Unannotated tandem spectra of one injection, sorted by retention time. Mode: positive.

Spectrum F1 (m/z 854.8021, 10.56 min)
524.4625=1
549.4695=1
550.4890=3
551.5011=5
552.5014=14
553.5090=14
554.5117=16
555.5129=10
577.5106=4
578.5174=9
579.5229=16
580.5278=24
581.5308=17
583.5329=1
606.5558=1
608.5542=2
609.5475=1
837.7642=1
854.7936=100

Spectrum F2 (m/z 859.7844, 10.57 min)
313.2733=2
529.4962=1
559.5189=2
560.5156=6
561.5264=3
562.5256=3
563.5342=2
564.5381=3
575.5031=4
577.5133=44
579.5341=9
586.5303=2
588.5432=1
603.5350=17
605.5471=2
758.5792=2
841.7618=1
841.7834=1
842.7698=4
855.7493=2
859.7719=100

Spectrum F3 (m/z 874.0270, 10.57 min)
184.0758=11
263.2336=7
552.5010=11
573.4897=8
574.4871=27
575.4827=18
575.5045=64
576.5040=64
576.5604=12
577.5324=8
578.5131=22
599.4999=8
600.4987=43
758.5580=28
786.5919=100
856.7170=7
856.7419=31

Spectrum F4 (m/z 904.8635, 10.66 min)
577.5123=4
578.5209=3
579.5270=7
580.5348=11
581.5403=10
601.5149=10
602.5185=40
603.5256=70
604.5358=79
605.5389=100
606.5503=32
607.5535=36
630.5512=9
631.5557=16
869.7802=5
887.7923=22

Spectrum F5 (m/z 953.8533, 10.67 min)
295.2408=3
311.2365=5
313.2524=7
314.2552=4
341.3032=5
604.5352=3
605.5472=63
606.5522=100
607.5633=42
608.5671=63
651.5328=24
652.5346=54
653.5502=13
654.5502=32
936.8028=38

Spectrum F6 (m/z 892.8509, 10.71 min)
576.5032=4
577.5142=22
578.5206=28
579.5234=29
589.5170=7
590.5189=25
591.5279=51
592.5359=81
593.5400=100
594.5516=20
595.5532=24
603.5342=10
604.5339=35
605.5389=43
606.5494=8
607.5559=10
617.5505=6
618.5512=22
619.5560=34
875.7928=10

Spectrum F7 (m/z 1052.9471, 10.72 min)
88.1138=4
89.1159=2
116.1433=28
184.0713=6
577.5018=2
577.5173=2
578.5161=2
579.5335=3
581.5444=1
605.5312=2
605.5588=5
653.5530=1
655.5605=8
655.5868=1
796.6684=1
852.8093=2
878.8193=6
879.8123=14
880.8101=8
883.7692=4
909.7925=2
910.7592=1
954.8555=3
985.7526=1
1001.7980=2
1001.8440=2
1017.8854=3
1052.9323=100

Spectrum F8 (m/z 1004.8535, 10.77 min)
102.0933=11
116.1438=100
117.1469=27
143.1183=3
144.1016=6
659.5941=18
707.6003=4
987.8195=5

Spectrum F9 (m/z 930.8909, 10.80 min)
265.2520=3
575.5007=19
577.5157=28
601.5159=26
603.5293=67
605.5453=43
629.5454=56
631.5602=100
633.5767=49
657.5770=39
659.5946=5
895.8074=5
913.8159=38
927.8605=4

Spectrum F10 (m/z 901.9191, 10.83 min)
578.5203=5
580.5318=4
600.5049=7
601.5154=49
602.5206=100
603.5330=27
604.5370=51
628.5383=6
786.5945=4
884.7791=24

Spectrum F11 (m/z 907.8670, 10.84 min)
88.1134=4
576.5071=3
577.5129=13
578.5191=19
579.5262=5
580.5313=6
581.5412=3
603.5306=9
604.5331=41
605.5399=78
606.5463=100
607.5550=93
608.5602=88
609.5677=22
610.5748=14
632.5676=4
633.5743=15
634.5751=23
890.8193=7

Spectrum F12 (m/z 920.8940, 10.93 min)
88.1132=12
102.1283=12
576.5032=11
577.5122=18
579.5259=5
590.5155=6
591.5265=16
592.5345=8
593.5378=11
603.5310=6
604.5356=19
605.5436=43
606.5516=42
607.5557=44
617.5501=12
618.5541=49
619.5583=85
620.5679=68
621.5728=100
622.5808=23
623.5881=24
632.5662=9
633.5750=15
634.5768=5
635.5847=5
646.5823=15
647.5881=30
903.8280=9

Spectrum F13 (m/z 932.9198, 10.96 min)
265.2520=3
549.4857=11
577.5151=60
579.5310=7
603.5316=30
605.5458=66
631.5612=69
633.5764=100
659.5922=61
661.6108=6
687.6252=7
915.8336=17
929.8710=3

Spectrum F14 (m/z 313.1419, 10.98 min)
91.0553=70
102.1287=7
121.0275=7
149.0226=100
170.0823=5
170.1090=7
205.0815=29
212.1344=8
235.1701=4
296.2270=8
313.1396=47

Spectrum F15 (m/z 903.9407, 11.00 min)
601.5169=8
602.5182=16
603.5327=48
604.5366=100
605.5465=10
606.5513=16
886.7845=10

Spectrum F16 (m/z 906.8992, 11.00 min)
521.4556=3
549.4866=6
551.5016=3
577.5164=40
579.5324=18
605.5460=100
607.5609=81
633.5779=44
635.5949=4
661.6089=5
689.6420=3
889.8203=5

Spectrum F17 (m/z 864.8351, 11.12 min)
563.5353=55
565.5503=100
577.5154=33
579.5314=7
591.5658=74
593.5822=3
605.5469=17
847.8043=20
864.8292=22

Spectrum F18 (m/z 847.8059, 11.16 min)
184.0706=4
547.4645=7
548.4631=9
550.4885=7
552.5181=3
563.5377=19
565.5523=100
576.5076=5
577.5074=7
577.5276=5
591.5662=38
593.5809=5
601.5048=3
602.5190=7
605.5450=6
647.6307=3
760.5801=35

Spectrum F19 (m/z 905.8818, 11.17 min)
577.5165=5
578.5214=9
603.5295=32
604.5340=58
605.5460=54
606.5505=100
608.5673=7
631.5599=4
632.5683=11
888.8116=6

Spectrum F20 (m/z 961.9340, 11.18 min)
577.5164=52
578.5191=67
603.5312=3
604.5354=5
605.5471=16
606.5516=34
632.5650=5
633.5796=7
634.5822=14
659.5942=22
660.5967=46
661.6094=61
662.6115=100
687.6253=28
688.6277=69
944.8676=17
958.8015=3

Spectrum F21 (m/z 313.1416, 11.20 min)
88.1136=4
91.0554=87
141.1046=3
149.0232=100
205.0858=37
226.1422=4
239.0667=11
296.1758=7
313.1446=61

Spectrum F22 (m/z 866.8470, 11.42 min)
495.4411=5
523.4692=4
551.4907=3
564.5423=4
565.5506=73
566.5554=4
567.5638=3
579.5333=22
593.5836=100
621.6160=6
649.6450=39
849.8222=15
866.8452=72

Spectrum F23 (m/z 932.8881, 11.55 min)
575.5009=5
577.5117=9
603.5335=9
605.5505=8
631.5673=14
633.6089=100
635.6321=17
645.6161=7
647.6289=10
659.6294=31
661.6469=8
673.6482=6
915.8719=12

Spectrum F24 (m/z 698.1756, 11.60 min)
521.1364=11
594.1645=16
638.1536=100
656.1612=8
698.1755=54

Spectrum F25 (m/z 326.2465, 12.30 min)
59.0535=5
84.0827=3
88.1136=100
89.1170=5
102.1301=6
127.0839=4
181.0144=7
181.0725=3
183.1006=4
223.9771=5
225.1182=4
225.1855=5
239.1590=7
241.2009=3
249.1161=4
265.9518=4
265.9832=7
265.9982=4
266.9940=4
267.1390=5
291.1944=5
291.2308=7
308.2021=4
308.2693=4
309.1812=13
309.2248=36
309.2795=8
326.2487=78

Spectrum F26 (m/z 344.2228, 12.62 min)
88.1135=7
98.9848=13
174.9922=10
215.0244=6
250.9995=11
251.0466=3
327.0072=30
327.0775=100
327.2012=16

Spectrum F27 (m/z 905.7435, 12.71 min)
577.5140=1
578.5225=1
601.5143=1
603.5327=4
604.5343=7
605.5452=7
606.5494=12
608.5663=1
623.4967=1
625.5175=1
631.5644=1
632.5632=1
888.8073=1
905.7526=100

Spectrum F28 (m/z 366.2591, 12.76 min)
88.1131=73
201.0459=10
223.1063=4
279.0927=100
331.2539=6
366.2618=29

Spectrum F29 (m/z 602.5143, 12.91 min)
88.1132=59
177.1119=2
415.2488=5
416.2590=5
417.2592=12
480.8603=4
515.2808=2
525.2105=5
585.3043=2
585.4568=4
602.5140=100

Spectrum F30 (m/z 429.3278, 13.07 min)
59.0630=6
88.1139=38
89.1158=7
102.1293=23
103.1321=8
116.1454=7
163.1105=4
165.0901=100
177.0901=5
191.1064=5
205.1234=11
233.1507=6
342.1982=5
369.1701=7
383.3307=90
412.3075=6

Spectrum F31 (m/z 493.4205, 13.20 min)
102.1283=100
103.1315=29
364.1750=6
420.2384=4
476.3011=11

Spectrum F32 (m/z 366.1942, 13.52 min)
88.1137=58
201.0462=9
223.1059=3
279.0927=100
331.2546=4
366.1996=36

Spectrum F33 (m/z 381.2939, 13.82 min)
84.0826=1
88.1130=9
89.1169=1
102.0933=1
102.1288=12
103.1319=4
127.0862=1
173.0968=2
195.1231=5
196.1248=4
260.9555=3
279.0899=2
280.0957=7
280.1967=1
294.1770=1
294.2075=1
294.2264=1
320.9448=2
320.9641=2
321.2163=2
339.1921=2
346.2752=2
363.3236=2
364.2367=1
364.2575=1
364.2902=3
364.3188=6
381.2986=100

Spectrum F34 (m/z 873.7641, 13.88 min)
184.0736=3
573.4815=4
574.4895=8
575.5019=11
576.5065=20
577.5227=3
578.5179=3
599.4999=5
600.5018=11
601.5186=3
602.5248=4
758.5571=2
786.5934=27
788.5241=1
791.6146=1
813.5137=1
813.6989=2
815.6367=1
838.7394=2
856.7316=5
856.7603=2
873.7690=100

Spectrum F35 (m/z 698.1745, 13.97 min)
521.1389=12
594.1658=17
638.1567=100
656.1688=9
698.1771=57

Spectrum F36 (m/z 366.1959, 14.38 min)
88.1134=60
201.0456=10
223.1089=3
279.0928=100
331.2543=5
366.1978=33

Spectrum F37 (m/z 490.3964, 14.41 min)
83.0886=6
88.1133=18
100.1132=100
102.1269=4
149.0237=4
391.2758=5
407.2093=3
455.3118=4
455.3364=9
473.3460=9
473.4183=4

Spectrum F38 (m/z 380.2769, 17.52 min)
84.0836=4
88.1132=32
89.0611=11
102.1286=100
133.0860=12
195.1225=76
201.0453=6
251.0466=12
256.9632=4
259.9391=5
279.0929=60
293.1642=4
293.1962=3
297.1594=6
297.1936=4
327.2522=4
338.9701=6
339.1539=4
345.2760=7
363.2498=5
363.3082=59
380.2824=70

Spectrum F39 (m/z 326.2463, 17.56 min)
59.0510=3
84.0817=3
88.1135=92
89.1167=3
102.1301=4
181.0142=5
223.9793=3
224.1097=4
225.1196=3
239.1478=8
243.1767=4
265.9525=3
265.9872=13
266.1578=3
266.9912=3
291.1982=3
308.2067=4
308.2612=5
309.1731=5
309.2285=34
309.2735=5
326.2468=100

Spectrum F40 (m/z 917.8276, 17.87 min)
59.0632=4
88.1133=1
584.7106=1
601.5245=1
602.5270=1
604.5336=2
605.5306=1
612.8836=2
613.8895=9
614.8989=1
618.5286=1
618.5494=1
619.5239=1
620.5059=1
795.7700=1
832.5749=1
882.7267=2
882.7676=1
900.7906=1
917.8193=100

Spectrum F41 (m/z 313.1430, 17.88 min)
91.0555=68
149.0234=100
205.0840=24
212.1315=4
239.0719=5
267.2395=3
313.1407=49

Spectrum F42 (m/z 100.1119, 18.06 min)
53.0411=4
55.0575=100
83.0874=87
100.1137=100

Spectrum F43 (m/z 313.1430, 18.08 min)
91.0550=70
121.0293=3
149.0231=100
205.0877=27
313.1415=52

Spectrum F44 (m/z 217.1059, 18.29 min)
54.9890=4
55.0551=2
98.9755=21
100.0751=2
115.9621=4
118.0906=2
129.0667=1
139.0286=2
140.0034=7
155.0680=9
156.9945=1
157.0166=4
157.9713=1
158.0113=33
158.0799=1
158.1035=2
173.0792=6
173.1020=1
175.1070=3
175.9807=6
187.1208=2
199.0385=3
199.1490=2
200.1375=2
217.1044=100

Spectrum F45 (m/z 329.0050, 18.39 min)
59.0626=6
80.9741=4
88.1116=9
98.9846=100
100.1113=4
162.9257=8
164.9217=5
170.0761=4
174.9907=42
176.9893=18
222.8832=5
228.1237=8
233.0659=5
251.0000=21
252.1330=5
252.9970=42
255.1241=6
268.9329=4
269.1488=4
269.1802=7
270.1443=8
284.9056=5
311.1961=9
312.1877=9
312.2172=7
312.2893=9
312.3286=5
329.0021=99

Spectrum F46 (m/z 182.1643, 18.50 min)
54.9879=3
55.0595=3
65.0388=2
71.9494=1
82.0641=13
84.0840=17
92.0530=7
98.9760=40
99.0937=28
99.9786=14
101.1105=24
103.0790=3
119.0589=6
120.0561=2
122.0712=11
123.0640=3
123.0938=9
136.0785=12
136.1227=2
137.0737=3
140.0802=7
140.1261=9
141.0037=8
147.0574=4
164.0812=40
165.0600=6
165.0827=7
182.1635=100

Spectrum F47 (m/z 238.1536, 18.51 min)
57.0738=4
59.0546=6
81.0726=4
84.0825=22
87.0419=5
88.1146=14
98.9780=15
99.9774=4
111.0568=8
112.0493=18
113.0692=6
136.9233=6
137.0307=18
152.0664=3
154.0632=9
154.1002=9
155.0833=13
155.1205=4
160.1112=5
165.0881=5
179.1186=7
196.1121=9
196.1455=43
196.9185=22
196.9524=4
221.1019=3
221.1527=34
238.1524=100

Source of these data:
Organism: Homo sapiens
Study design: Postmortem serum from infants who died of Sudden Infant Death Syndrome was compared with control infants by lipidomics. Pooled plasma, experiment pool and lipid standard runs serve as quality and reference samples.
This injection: method: positive mode; material: postmortem serum; clinical group: control (non-SIDS death)
Title: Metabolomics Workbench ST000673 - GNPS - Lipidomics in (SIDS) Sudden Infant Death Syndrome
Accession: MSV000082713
